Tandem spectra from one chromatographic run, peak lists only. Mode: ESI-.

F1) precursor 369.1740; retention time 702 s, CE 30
#m/z,RA [%]
369.1748,100.0
116.9295,93.1
99.9268,71.5
115.9217,40.5
61.9882,31.5
87.0093,15.6
264.9909,15.4
189.2327,11.4
112.9869,10.5
245.0207,10.2
164.9280,9.9
225.0154,9.8
188.0024,9.2
173.9254,9.1
129.9423,7.7
168.1553,7.6
70.9367,7.5
270.3401,7.3
114.9452,7.2

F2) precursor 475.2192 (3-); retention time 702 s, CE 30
#m/z,RA [%]
112.9868,100.0
569.2572,30.8
712.8007,27.8
286.1751,26.7
624.6737,26.4
993.4408,26.4
561.5408,26.0
541.1573,25.8
262.7629,25.6
225.9716,25.2
271.8864,25.1
214.6796,24.4
101.2893,23.1
261.6241,22.9
451.0778,22.9
393.3425,22.1

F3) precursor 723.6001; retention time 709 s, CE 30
#m/z,RA [%]
283.2644,100.0
69.0980,7.6
284.2676,4.0

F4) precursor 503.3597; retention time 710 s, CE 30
#m/z,RA [%]
68.9584,100.0
87.0094,68.8
61.9882,45.5
190.9655,41.2
386.2068,17.5
112.9865,16.1
97.0669,12.8
342.2181,12.7
142.9739,10.5
142.9687,10.0
452.8452,9.2
166.9110,9.1
293.1368,9.1
67.9899,9.0
51.9069,8.9
280.9553,8.8
100.1182,8.8
85.1008,8.7
99.0461,8.7
88.9722,8.6
109.9992,8.5
128.1364,8.3

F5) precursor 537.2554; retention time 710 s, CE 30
#m/z,RA [%]
68.9562,100.0
68.9542,54.4
87.0094,23.7
61.9883,22.0
153.9628,15.6
370.8248,12.7
58.0262,12.2
464.2082,12.1
372.9881,12.0
92.9642,11.8
59.0889,11.5
68.0549,11.4

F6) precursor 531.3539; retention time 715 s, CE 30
#m/z,RA [%]
69.0126,100.0
61.9883,42.0
173.0462,22.0
379.9535,11.4
155.0359,11.2
99.0461,10.3
51.9809,9.6
353.0004,9.4
60.9244,9.3
59.0701,9.0
464.3940,9.0
178.8693,8.7
209.9377,8.6

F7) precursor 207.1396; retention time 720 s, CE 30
#m/z,RA [%]
207.1396,100.0
162.9838,37.0
118.9940,8.3
163.0048,5.8
139.0023,4.1
103.9213,3.6
186.9998,3.5
166.9937,3.3
61.9883,2.6
142.9933,1.1
163.0772,0.9
143.0136,0.9
123.0073,0.9
146.9882,0.9
71.0259,0.8
181.0099,0.8

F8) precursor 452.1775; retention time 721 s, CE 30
#m/z,RA [%]
61.9882,100.0
112.9866,21.7
420.2923,4.3
72.9501,4.1
377.9953,4.0
95.0508,4.0
246.1526,4.0
75.0550,3.7
85.9036,3.7
247.9537,3.7
186.1292,3.6
106.0842,3.4

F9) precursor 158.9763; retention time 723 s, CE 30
#m/z,RA [%]
115.9218,100.0
97.0669,54.7
57.0344,22.0
130.9846,18.5
101.0254,15.1
115.0775,11.2
102.9898,4.6
116.9219,3.5
59.0137,2.8
116.9296,2.6
113.0619,2.3

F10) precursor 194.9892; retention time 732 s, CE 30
#m/z,RA [%]
130.9936,100.0
92.9299,6.5
131.9967,2.7

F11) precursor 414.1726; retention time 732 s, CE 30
#m/z,RA [%]
99.9269,100.0
115.9217,97.9
112.9865,69.7
339.2675,52.6
274.9398,48.9
116.9298,47.2
304.3520,45.9
71.0338,45.4
309.7776,43.8

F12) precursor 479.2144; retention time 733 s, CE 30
#m/z,RA [%]
61.9882,100.0
69.0473,90.8
69.0493,46.7
87.0093,23.1
195.2189,12.1
304.3089,12.1
122.8744,11.9
118.0771,11.6
380.1237,11.4
378.0340,11.3
423.3039,11.2
262.8419,10.8
262.8280,10.7
129.0368,10.6
73.0397,10.4
255.1821,10.4

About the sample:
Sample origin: Homo sapiens
Acquired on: Thermo Q Exactive Orbitrap
Sample: strain: MiaPaCa-2; material: pancreatic cancer cells; extract: methanol/MTBE/water lipid extraction (upper MTBE phase); chromatography: Reversed phase; Cadenza CD-C18 HPLC column (3.0 μm) 2.0 mm i.d. x 150 mm length (Imtakt, CD025)
Data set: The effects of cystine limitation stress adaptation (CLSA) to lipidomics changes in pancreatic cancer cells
